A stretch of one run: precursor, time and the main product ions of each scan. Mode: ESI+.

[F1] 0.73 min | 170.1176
(128.0712,13%)
(150.0692,4%)
(170.1185,100%)

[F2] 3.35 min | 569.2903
(164.1069,16%)
(186.1124,7%)
(196.1327,34%)
(201.1240,7%)
(230.1407,9%)
(245.1866,15%)
(277.1899,9%)
(323.1967,100%)
(324.2013,18%)
(353.2077,18%)
(354.2125,7%)
(371.2173,27%)
(372.2190,8%)
(389.2294,15%)

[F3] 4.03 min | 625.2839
(110.0714,2%)
(315.1344,4%)
(316.1390,4%)
(393.9696,4%)
(413.9763,2%)
(455.9884,3%)
(475.9911,4%)
(477.9900,5%)
(540.0053,14%)
(541.0056,3%)
(558.0189,5%)
(622.0294,100%)
(623.0323,25%)

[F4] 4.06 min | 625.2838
(136.0750,3%)
(331.9550,3%)
(393.9738,3%)
(413.9754,3%)
(415.9732,2%)
(455.9880,3%)
(475.9940,3%)
(477.9901,6%)
(540.0062,15%)
(541.0060,2%)
(558.0156,4%)
(622.0287,100%)
(623.0317,26%)

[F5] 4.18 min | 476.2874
(84.0801,4%)
(86.0964,10%)
(107.0492,4%)
(110.0707,6%)
(120.0818,14%)
(129.1003,5%)
(136.0769,18%)
(172.1305,5%)
(206.0921,100%)
(207.0964,11%)
(217.1343,8%)
(263.1394,6%)
(298.1095,4%)
(476.2891,11%)

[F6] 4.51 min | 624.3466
(393.9709,3%)
(413.9774,2%)
(455.9887,2%)
(466.2341,2%)
(475.9926,3%)
(477.9894,5%)
(540.0049,13%)
(558.0162,3%)
(622.0289,100%)

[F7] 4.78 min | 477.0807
(137.0237,35%)
(218.0550,12%)
(221.0658,8%)
(255.0321,18%)
(259.0236,12%)
(260.0276,10%)
(271.0587,10%)
(297.0401,27%)
(325.0420,8%)
(339.0488,26%)
(355.1876,10%)
(367.0424,29%)
(368.0468,9%)
(477.0813,100%)

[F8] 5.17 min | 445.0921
(173.0598,17%)
(185.0591,3%)
(186.0681,5%)
(201.0547,10%)
(231.0292,24%)
(232.0330,4%)
(245.0444,5%)
(259.0242,18%)
(260.0311,20%)
(261.0357,4%)
(327.0979,3%)
(355.0976,12%)
(383.0929,5%)
(445.0922,100%)

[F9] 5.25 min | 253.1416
(195.0916,3%)
(196.0757,3%)
(206.0843,3%)
(221.0698,2%)
(222.0785,6%)
(223.0869,26%)
(224.0897,2%)
(233.0716,5%)
(234.0787,3%)
(250.0741,51%)
(251.0813,100%)

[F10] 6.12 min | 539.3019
(104.1064,7%)
(184.0723,35%)
(423.1899,5%)
(423.3254,13%)
(424.3239,5%)
(441.3333,79%)
(442.3374,18%)
(443.3552,5%)
(459.3437,100%)
(460.3495,32%)
(461.3493,6%)
(481.2332,4%)
(536.2947,11%)

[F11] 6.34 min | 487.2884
(88.0404,2%)
(120.9684,2%)
(155.0130,4%)
(173.0221,2%)
(299.2585,21%)
(300.2628,4%)
(312.2517,1%)
(485.2717,2%)
(487.2888,100%)

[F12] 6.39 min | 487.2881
(155.0103,5%)
(299.2599,10%)
(313.2667,4%)
(487.2877,100%)

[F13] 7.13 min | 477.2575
(95.0851,6%)
(123.1183,6%)
(149.1311,6%)
(176.9917,70%)
(177.9960,7%)
(195.0035,50%)
(251.0280,80%)
(308.2939,100%)
(309.3034,10%)
(310.3128,12%)
(341.3058,55%)
(385.2081,12%)
(403.2169,8%)
(477.2631,82%)

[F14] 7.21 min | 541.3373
(311.2594,6%)
(539.2675,14%)
(541.3344,100%)

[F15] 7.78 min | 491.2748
(120.9661,7%)
(176.9919,100%)
(177.9929,8%)
(195.0026,71%)
(251.0284,72%)
(337.2693,6%)
(339.2882,14%)
(399.2286,23%)
(401.2335,5%)
(417.2381,13%)
(491.2711,75%)

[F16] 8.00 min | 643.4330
(567.1052,3%)
(641.4188,100%)
(643.4337,57%)

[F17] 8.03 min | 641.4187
(195.0984,1%)
(623.4082,1%)
(641.4179,100%)

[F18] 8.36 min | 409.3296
(169.0257,15%)
(184.0729,9%)
(409.3287,100%)

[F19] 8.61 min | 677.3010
(147.1178,5%)
(184.0731,19%)
(337.0225,11%)
(359.2182,2%)
(393.0888,11%)
(394.0868,4%)
(469.1189,5%)
(525.1810,30%)
(526.1844,6%)
(581.2422,100%)
(582.2473,29%)
(583.2531,5%)
(637.3054,62%)
(638.3094,19%)

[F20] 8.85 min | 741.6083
(124.9995,3%)
(146.9825,4%)
(184.0735,100%)
(185.0757,4%)
(380.3161,20%)
(381.3179,5%)
(439.3872,3%)
(537.4846,2%)
(741.6125,52%)

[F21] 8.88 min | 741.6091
(86.0965,2%)
(116.0709,3%)
(146.9831,3%)
(184.0735,100%)
(185.0759,4%)
(380.3163,15%)
(381.3032,6%)
(439.3901,4%)
(741.6136,35%)

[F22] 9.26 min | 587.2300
(482.2054,8%)
(483.2109,15%)
(484.2295,8%)
(511.2103,15%)
(512.2200,8%)
(513.2256,10%)
(527.2015,7%)
(529.2224,8%)
(543.2429,14%)
(544.2496,8%)
(545.2542,11%)
(546.2617,7%)
(585.4233,10%)
(587.2289,100%)

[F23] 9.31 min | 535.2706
(460.2613,10%)
(461.2675,4%)
(463.2847,3%)
(476.2534,2%)
(505.2587,2%)
(507.2775,4%)
(509.2892,2%)
(532.2422,9%)
(533.2548,100%)
(535.2704,93%)

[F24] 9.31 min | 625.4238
(393.9703,2%)
(413.9772,3%)
(415.9736,2%)
(455.9890,3%)
(475.9948,2%)
(477.9863,5%)
(540.0071,15%)
(541.0098,2%)
(558.0195,4%)
(622.0293,100%)
(623.0316,24%)
(625.4232,12%)

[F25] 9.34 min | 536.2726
(445.2389,4%)
(446.2436,3%)
(460.2632,17%)
(461.2676,6%)
(462.2699,3%)
(463.2830,2%)
(476.2568,2%)
(506.2625,2%)
(507.2741,5%)
(518.2320,4%)
(519.2319,2%)
(533.2543,100%)
(534.2584,61%)
(536.2750,45%)

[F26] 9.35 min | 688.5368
(184.0730,100%)
(185.0770,4%)
(252.2691,5%)
(264.2688,16%)
(265.2708,5%)
(282.2774,2%)
(454.3293,2%)
(490.4633,4%)
(508.4701,3%)
(627.4373,3%)
(628.4406,2%)
(685.4395,5%)
(688.5355,12%)

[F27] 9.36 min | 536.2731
(445.2401,4%)
(446.2452,4%)
(460.2611,21%)
(461.2648,13%)
(462.2670,3%)
(463.2798,3%)
(505.2600,3%)
(506.2656,3%)
(507.2781,6%)
(518.2316,7%)
(519.2350,5%)
(533.2531,100%)
(534.2583,59%)
(536.2736,36%)

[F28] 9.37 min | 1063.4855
(529.2249,42%)
(530.2257,19%)
(531.2388,100%)
(532.2422,38%)
(533.2545,59%)
(534.2560,19%)
(535.2667,13%)
(536.2728,6%)

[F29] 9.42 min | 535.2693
(445.2388,6%)
(446.2425,3%)
(459.2487,6%)
(460.2614,23%)
(461.2663,10%)
(476.2597,4%)
(505.2597,4%)
(507.2722,3%)
(517.2210,3%)
(518.2295,7%)
(519.2342,3%)
(532.2420,42%)
(533.2545,92%)
(535.2700,100%)

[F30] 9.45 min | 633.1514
(223.0629,3%)
(286.0102,2%)
(287.0070,3%)
(301.0645,2%)
(356.0699,3%)
(357.0686,5%)
(494.4920,9%)
(495.5081,2%)
(631.4803,2%)
(633.1510,100%)

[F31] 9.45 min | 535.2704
(260.2367,3%)
(282.2825,3%)
(445.2352,2%)
(459.2435,5%)
(460.2631,13%)
(461.2696,4%)
(476.2592,2%)
(505.2586,2%)
(507.2762,5%)
(518.2311,4%)
(519.2324,2%)
(532.2408,23%)
(533.2543,52%)
(535.2694,100%)

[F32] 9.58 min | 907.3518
(283.0194,75%)
(284.0225,4%)
(341.3066,4%)
(627.5355,8%)
(628.5386,3%)
(649.5171,12%)
(650.5174,4%)
(651.5286,3%)
(907.3497,100%)

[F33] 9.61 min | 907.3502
(265.0062,2%)
(283.0193,100%)
(284.0216,7%)
(341.3068,6%)
(627.5367,15%)
(628.5381,5%)
(649.5197,19%)
(650.5214,7%)
(651.5312,6%)
(667.5270,2%)
(907.3514,41%)

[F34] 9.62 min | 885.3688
(119.0860,7%)
(203.1809,7%)
(267.2675,4%)
(269.2248,5%)
(283.0208,9%)
(305.9804,4%)
(341.3050,38%)
(342.3083,10%)
(627.5348,100%)
(628.5386,34%)
(629.5427,6%)
(767.2862,7%)
(807.3321,4%)
(885.3673,10%)

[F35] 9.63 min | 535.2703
(184.8882,3%)
(282.2777,3%)
(445.2404,3%)
(460.2604,4%)
(476.2624,3%)
(495.2992,12%)
(496.2986,5%)
(507.2755,3%)
(518.2333,3%)
(532.2466,10%)
(532.3579,8%)
(532.8523,4%)
(533.2557,27%)
(535.2707,100%)

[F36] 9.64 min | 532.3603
(158.9634,8%)
(441.2115,8%)
(456.2375,12%)
(457.2347,12%)
(458.2473,13%)
(460.2598,17%)
(461.2683,11%)
(476.2638,8%)
(495.3011,20%)
(507.2757,10%)
(518.2303,11%)
(529.2256,100%)
(530.2249,53%)
(532.3613,12%)

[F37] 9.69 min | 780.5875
(146.9817,5%)
(168.0760,3%)
(184.0734,100%)
(185.0761,5%)
(196.0735,9%)
(389.3051,12%)
(390.3075,4%)
(597.4841,4%)
(721.4716,3%)
(777.5738,8%)
(778.5737,5%)

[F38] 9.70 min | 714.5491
(146.9827,6%)
(184.0738,100%)
(262.2542,26%)
(263.2559,6%)
(272.2550,5%)
(294.3186,4%)
(325.2761,13%)
(504.4797,4%)
(509.4951,6%)
(516.4752,7%)
(534.4882,4%)
(655.4677,17%)
(656.4731,9%)
(714.5462,10%)

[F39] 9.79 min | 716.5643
(124.9997,5%)
(184.0742,100%)
(185.0760,5%)
(264.2706,7%)
(272.2582,6%)
(282.2804,12%)
(325.2760,8%)
(536.5051,46%)
(537.5074,17%)
(538.5135,5%)
(554.5121,14%)
(555.5200,6%)
(579.5326,6%)
(655.4741,5%)

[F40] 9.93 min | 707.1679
(184.0724,26%)
(185.0745,4%)
(223.0652,2%)
(268.9939,2%)
(285.0080,1%)
(299.0669,2%)
(356.0675,4%)
(357.0683,6%)
(360.0304,2%)
(704.4263,2%)
(704.5558,2%)
(705.5205,2%)
(707.1691,100%)

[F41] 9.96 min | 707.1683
(184.0744,15%)
(287.0095,2%)
(299.0576,2%)
(355.0699,3%)
(356.0703,2%)
(357.0659,4%)
(358.0685,2%)
(359.0349,2%)
(360.0303,3%)
(361.0253,2%)
(431.0828,2%)
(573.3168,2%)
(705.4735,3%)
(707.1687,100%)

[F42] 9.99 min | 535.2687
(282.2788,4%)
(320.2163,3%)
(455.2957,3%)
(456.2906,3%)
(460.2586,9%)
(476.2625,3%)
(518.2205,3%)
(532.2420,12%)
(533.2556,23%)
(535.2706,100%)

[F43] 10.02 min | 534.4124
(184.8889,5%)
(320.2206,7%)
(455.2921,4%)
(460.2593,7%)
(531.2386,18%)
(532.2411,16%)
(534.4125,100%)

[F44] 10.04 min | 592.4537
(90.9761,5%)
(184.8867,6%)
(185.8857,4%)
(242.8467,3%)
(284.8160,4%)
(334.2350,29%)
(335.2391,4%)
(589.2425,21%)
(590.2498,13%)
(590.4698,4%)
(592.4538,100%)

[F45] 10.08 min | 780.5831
(146.9810,6%)
(184.0730,100%)
(185.0774,5%)
(196.0754,5%)
(307.2935,4%)
(389.3066,21%)
(392.2903,6%)
(599.4962,8%)
(600.5026,4%)
(721.4741,5%)
(723.4916,7%)
(776.5595,6%)
(777.5710,18%)
(778.5723,5%)

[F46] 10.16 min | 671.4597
(150.0149,4%)
(184.0715,5%)
(273.1794,14%)
(359.2708,4%)
(399.2252,8%)
(413.2397,26%)
(414.2397,8%)
(443.2436,7%)
(526.4186,8%)
(609.4600,8%)
(641.4463,85%)
(642.4543,31%)
(643.4644,8%)
(671.4600,100%)

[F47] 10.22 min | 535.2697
(80.9492,4%)
(184.8925,6%)
(216.9225,6%)
(264.2690,5%)
(282.2776,8%)
(445.2274,4%)
(463.2835,5%)
(476.2712,4%)
(507.2693,4%)
(532.2438,4%)
(533.2549,23%)
(535.2710,100%)

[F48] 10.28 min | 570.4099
(80.9486,2%)
(121.1014,2%)
(123.0423,2%)
(184.8918,3%)
(200.9513,4%)
(216.9201,2%)
(242.8464,3%)
(328.1814,2%)
(342.2021,38%)
(343.2058,6%)
(356.2170,37%)
(357.2204,12%)
(441.3276,2%)
(570.4109,100%)

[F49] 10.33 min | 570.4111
(90.9774,2%)
(123.1188,2%)
(142.9461,2%)
(184.8882,3%)
(200.9526,2%)
(226.9526,2%)
(282.2801,3%)
(323.1437,2%)
(328.1896,2%)
(342.2025,45%)
(343.2076,8%)
(356.2189,44%)
(357.2195,9%)
(570.4108,100%)

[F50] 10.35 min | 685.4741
(287.1974,6%)
(288.2007,3%)
(369.2527,5%)
(381.2493,4%)
(413.2414,25%)
(443.2539,13%)
(540.4336,6%)
(570.4149,3%)
(614.4396,5%)
(623.4768,3%)
(655.4648,72%)
(656.4651,25%)
(657.4733,7%)
(685.4743,100%)

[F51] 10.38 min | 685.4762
(158.9642,4%)
(216.9246,6%)
(287.1976,11%)
(413.2400,27%)
(414.2445,10%)
(443.2485,10%)
(444.2605,5%)
(540.4398,5%)
(541.4398,4%)
(570.4234,7%)
(614.4347,8%)
(655.4644,62%)
(656.4681,29%)
(685.4756,100%)

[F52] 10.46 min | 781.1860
(146.9825,3%)
(184.0735,11%)
(223.0611,3%)
(299.0617,3%)
(300.0655,3%)
(301.0574,3%)
(355.0695,8%)
(356.0716,6%)
(357.0718,9%)
(359.0319,5%)
(373.1044,3%)
(584.4211,3%)
(723.4921,3%)
(781.1874,100%)

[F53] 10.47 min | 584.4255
(190.9001,4%)
(264.2683,6%)
(342.2029,60%)
(343.1996,9%)
(370.2318,4%)
(511.2156,4%)
(543.2447,5%)
(581.2930,11%)
(581.4685,4%)
(584.4276,100%)

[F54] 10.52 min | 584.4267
(106.0510,4%)
(123.0402,2%)
(144.0034,2%)
(145.9839,2%)
(216.9239,1%)
(264.2678,2%)
(287.1964,2%)
(342.2021,47%)
(342.2630,3%)
(343.2037,9%)
(356.2182,30%)
(357.2201,8%)
(582.4929,2%)
(584.4255,100%)

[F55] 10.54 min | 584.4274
(106.0503,5%)
(273.1821,2%)
(342.2035,14%)
(342.2653,4%)
(343.2076,2%)
(343.2672,2%)
(356.2180,61%)
(357.2206,11%)
(358.2230,2%)
(582.2858,2%)
(584.4262,100%)

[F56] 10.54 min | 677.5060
(128.0328,4%)
(158.9656,3%)
(184.0721,3%)
(293.1670,3%)
(348.2516,5%)
(435.2837,12%)
(590.4773,5%)
(591.4753,4%)
(606.3784,3%)
(657.5145,3%)
(659.4968,4%)
(674.5115,4%)
(675.5264,8%)
(677.5058,100%)

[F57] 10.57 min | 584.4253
(144.0034,2%)
(273.1813,2%)
(342.2014,6%)
(343.2045,2%)
(356.2173,75%)
(357.2202,18%)
(584.4255,100%)

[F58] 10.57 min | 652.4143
(356.2171,24%)
(357.2176,5%)
(584.4252,100%)
(585.4287,40%)
(586.4310,7%)
(650.4022,7%)

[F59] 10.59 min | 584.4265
(106.0497,3%)
(144.0028,2%)
(342.2027,5%)
(342.2621,2%)
(356.2175,73%)
(357.2213,15%)
(358.2220,2%)
(584.4255,100%)

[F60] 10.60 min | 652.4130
(280.2642,2%)
(308.2609,2%)
(356.2185,28%)
(357.2195,6%)
(412.2083,2%)
(579.3338,2%)
(584.4246,100%)
(585.4283,38%)
(586.4360,6%)
(650.4041,20%)
(652.4099,3%)

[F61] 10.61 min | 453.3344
(90.9776,3%)
(158.9649,3%)
(187.0367,100%)
(188.0405,17%)
(205.0458,8%)
(216.9201,4%)
(393.2099,4%)
(451.2628,4%)
(453.3338,18%)

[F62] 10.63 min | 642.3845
(356.2188,21%)
(357.2203,2%)
(584.4269,100%)
(585.4294,30%)
(586.4303,5%)
(642.3776,3%)

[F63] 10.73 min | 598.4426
(287.1948,2%)
(356.2180,64%)
(357.2218,12%)
(598.4421,100%)

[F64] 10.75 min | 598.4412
(144.0033,2%)
(287.1974,2%)
(356.2180,68%)
(357.2204,14%)
(358.2249,2%)
(370.2323,2%)
(598.4417,100%)

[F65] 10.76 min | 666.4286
(356.2163,17%)
(357.2209,5%)
(598.4402,100%)
(599.4453,40%)
(600.4514,8%)

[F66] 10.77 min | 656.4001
(158.9663,2%)
(164.9195,3%)
(226.9497,4%)
(356.2162,24%)
(357.2239,4%)
(598.4412,100%)
(599.4465,39%)
(600.4440,7%)

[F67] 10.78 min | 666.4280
(226.9518,4%)
(356.2177,27%)
(357.2186,5%)
(598.4409,100%)
(599.4449,36%)
(600.4432,6%)
(606.3799,2%)

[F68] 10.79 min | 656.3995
(164.9196,2%)
(216.9231,3%)
(226.9514,6%)
(232.9135,3%)
(356.2172,19%)
(357.2206,4%)
(370.2333,2%)
(598.4399,100%)
(599.4457,34%)
(600.4479,6%)

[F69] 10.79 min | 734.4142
(184.0722,26%)
(185.0754,3%)
(226.9511,6%)
(356.2176,12%)
(576.4508,2%)
(598.4385,100%)
(599.4438,39%)
(600.4488,8%)
(606.3730,4%)
(666.4228,5%)
(731.4970,2%)

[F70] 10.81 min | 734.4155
(184.0730,13%)
(226.9516,3%)
(356.2167,13%)
(598.4424,100%)
(599.4447,41%)
(600.4458,9%)
(666.4255,3%)

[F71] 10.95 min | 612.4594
(137.0603,3%)
(158.9636,3%)
(164.9198,4%)
(216.9226,4%)
(226.9513,8%)
(237.1079,4%)
(370.1872,3%)
(370.2343,63%)
(371.2400,13%)
(546.4870,5%)
(609.3421,8%)
(610.3459,4%)
(610.5242,3%)
(612.4567,100%)

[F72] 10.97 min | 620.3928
(158.9635,3%)
(164.9205,3%)
(226.9485,3%)
(382.1990,24%)
(383.2034,5%)
(393.9721,2%)
(408.1892,3%)
(413.9775,2%)
(475.9926,4%)
(540.0071,11%)
(558.0205,2%)
(617.5385,2%)
(618.3817,2%)
(620.3932,100%)

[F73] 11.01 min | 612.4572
(123.0407,3%)
(144.0025,3%)
(216.9245,3%)
(226.9551,2%)
(287.1904,3%)
(370.2336,48%)
(371.2369,12%)
(609.3358,9%)
(610.3425,4%)
(612.4569,100%)

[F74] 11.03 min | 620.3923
(164.9173,2%)
(382.1997,19%)
(383.2055,4%)
(393.9678,4%)
(408.1774,2%)
(455.9944,3%)
(475.9916,3%)
(477.9861,4%)
(540.0019,11%)
(558.0172,2%)
(617.3251,2%)
(617.4250,3%)
(617.5381,2%)
(620.3917,100%)

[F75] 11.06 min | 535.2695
(193.0800,3%)
(463.2934,4%)
(476.2521,2%)
(507.2774,6%)
(532.2411,3%)
(533.2654,9%)
(533.3365,2%)
(535.2693,100%)

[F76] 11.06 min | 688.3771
(123.0428,4%)
(158.9668,3%)
(382.2057,7%)
(383.1993,4%)
(430.1623,3%)
(620.3924,100%)
(621.3954,46%)
(622.3871,9%)
(623.3922,7%)
(629.5423,3%)
(685.4379,19%)
(685.5479,9%)
(686.4355,11%)
(686.5720,4%)

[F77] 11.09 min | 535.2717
(434.2468,2%)
(460.2622,3%)
(461.2616,2%)
(463.2929,3%)
(476.2573,4%)
(477.2658,2%)
(507.2811,2%)
(509.2936,2%)
(532.2441,4%)
(533.2532,9%)
(533.3439,3%)
(535.2722,100%)

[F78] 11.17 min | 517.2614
(237.1088,9%)
(488.2132,7%)
(515.2446,11%)
(515.3534,8%)
(515.4454,5%)
(517.2612,100%)

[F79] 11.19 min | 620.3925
(142.9397,4%)
(158.9635,1%)
(164.9196,4%)
(382.2004,25%)
(383.2043,4%)
(396.2217,1%)
(408.1818,3%)
(409.1877,2%)
(475.9955,1%)
(477.9919,2%)
(540.0051,4%)
(558.0193,1%)
(617.4936,2%)
(620.3942,100%)

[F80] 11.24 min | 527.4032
(90.9760,7%)
(142.9407,3%)
(158.9644,6%)
(211.0930,4%)
(237.1101,4%)
(273.1808,100%)
(274.1826,16%)
(285.1801,4%)
(287.1967,77%)
(288.1992,18%)
(299.1977,13%)
(300.2004,3%)
(301.2159,4%)
(527.4086,26%)

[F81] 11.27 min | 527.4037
(90.9785,3%)
(158.9654,4%)
(273.1805,100%)
(274.1842,12%)
(285.1833,5%)
(287.1967,25%)
(288.1998,5%)
(299.1935,9%)
(300.1992,2%)
(301.2083,3%)
(527.4035,17%)

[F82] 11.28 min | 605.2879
(142.9380,37%)
(164.9210,100%)
(166.9180,6%)
(200.9530,4%)
(603.4057,3%)

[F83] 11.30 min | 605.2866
(142.9386,39%)
(144.9331,3%)
(158.9633,3%)
(164.9205,100%)
(166.9174,6%)
(182.9352,3%)
(200.9514,3%)
(226.9531,2%)
(537.2980,2%)
(603.4078,7%)

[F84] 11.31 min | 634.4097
(90.9800,15%)
(142.9396,6%)
(158.9637,21%)
(164.9202,57%)
(222.8792,9%)
(226.9524,44%)
(237.1096,6%)
(362.9278,8%)
(394.2014,8%)
(396.2139,16%)
(585.5204,6%)
(631.5394,6%)
(632.3974,34%)
(634.4088,100%)

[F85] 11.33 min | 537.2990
(82.0647,2%)
(142.9384,83%)
(144.9372,4%)
(160.9501,6%)
(200.9556,2%)
(208.2055,2%)
(236.2366,6%)
(252.2698,8%)
(264.2695,100%)
(265.2726,16%)
(277.1439,2%)
(282.2812,18%)
(520.5103,3%)
(535.2690,15%)

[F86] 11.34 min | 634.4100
(90.9764,8%)
(137.0599,5%)
(142.9375,7%)
(158.9650,6%)
(164.9204,35%)
(222.8841,4%)
(226.9522,28%)
(396.2178,22%)
(422.1893,4%)
(632.3970,16%)
(634.4083,100%)

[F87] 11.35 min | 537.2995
(142.9388,100%)
(144.9327,4%)
(160.9487,6%)
(237.1088,3%)
(252.2674,3%)
(264.2681,28%)
(265.2703,4%)
(282.2790,8%)
(535.2712,21%)

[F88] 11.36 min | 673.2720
(123.0406,3%)
(142.9393,33%)
(164.9210,100%)
(166.9143,6%)
(232.9077,46%)
(538.2977,3%)
(620.3936,9%)
(634.4115,5%)
(670.4251,3%)
(671.5635,7%)

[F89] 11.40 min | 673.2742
(142.9389,33%)
(164.9207,100%)
(166.9176,3%)
(200.9554,5%)
(226.9513,6%)
(232.9084,54%)
(237.1079,4%)
(271.1189,3%)
(634.4079,5%)
(670.3983,3%)
(671.5827,5%)

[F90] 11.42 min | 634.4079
(90.9766,3%)
(142.9381,2%)
(158.9645,7%)
(164.9216,13%)
(200.8973,1%)
(226.9513,13%)
(294.9401,1%)
(396.2149,20%)
(397.2210,4%)
(398.2068,3%)
(632.3904,6%)
(634.4086,100%)

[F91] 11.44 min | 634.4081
(90.9767,4%)
(142.9368,1%)
(158.9627,5%)
(164.9203,9%)
(226.9511,13%)
(394.2031,2%)
(396.2159,26%)
(397.2170,4%)
(422.1932,2%)
(423.2037,1%)
(632.3981,4%)
(634.4098,100%)

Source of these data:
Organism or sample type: Kyphosus
MS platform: maXis
Preparation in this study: Digesta homogenized in 50% MeOH/H2O (1:20 w/v), extracted at 4 C, dried, reconstituted with sulfadimethoxine internal standard. Kinetex polar C18 column, water/acetonitrile with 0.1% formic acid, Bruker maXis HD qToF, ESI positive, DDA.
Run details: extract: 50% MeOH/H2O; gut section: hindgut 1; material: gut digesta; method: polar C18, ESI positive, DDA, maXis HD
Study: Fishgut Samples from Kona June 2019
Tags: fish, gut, GI tract, pyloric caecum, stomach
